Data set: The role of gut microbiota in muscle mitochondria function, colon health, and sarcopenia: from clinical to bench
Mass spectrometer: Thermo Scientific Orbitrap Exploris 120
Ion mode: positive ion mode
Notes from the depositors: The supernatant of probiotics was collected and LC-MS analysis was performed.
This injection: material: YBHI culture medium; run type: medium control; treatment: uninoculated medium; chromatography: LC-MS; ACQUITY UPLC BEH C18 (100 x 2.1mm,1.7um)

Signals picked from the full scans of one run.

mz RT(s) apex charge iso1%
289.1 39 4.2e5 - -
284.1 40 3.5e6 - -
199.1 40 3.4e6 - -
255.1 40 2.0e6 - -
254.1 40 2.0e6 - -
268.2 40 1.9e6 - -
156.1 40 1.7e6 - -
305.2 40 1.7e6 1 24
241.1 40 1.2e6 - -
390.2 40 1.2e6 1 16
196.1 40 7.3e5 - -
370.3 40 5.6e5 - -
187.1 40 4.1e5 - -
355.2 40 3.0e5 - -
340.2 40 2.8e5 - -
181.1 40 3.3e6 - -
280.1 40 2.6e6 - -
232.2 40 1.4e6 - -
157.1 40 1.3e6 - -
202.2 40 9.5e5 - -
426.2 40 8.9e5 - -
203.1 40 6.8e5 - -
257.2 40 5.3e5 - -
295.1 40 5.3e5 - -
520.3 40 5.2e5 - -
215.1 40 4.8e5 - -
351.2 40 4.4e5 - -
386.3 40 2.4e5 - -
220.1 41 1.7e6 - -
505.3 41 1.4e6 - -
483.3 41 1.1e6 - -
234.1 41 9.2e5 - -
433.1 41 8.6e5 - -
523.4 42 1.0e6 - -
164.1 42 6.9e5 - -
265.2 43 2.4e6 - -
367.1 43 1.2e6 - -
259.1 43 3.8e6 - -
238.1 43 9.5e5 - -
122.1 43 2.7e5 - -
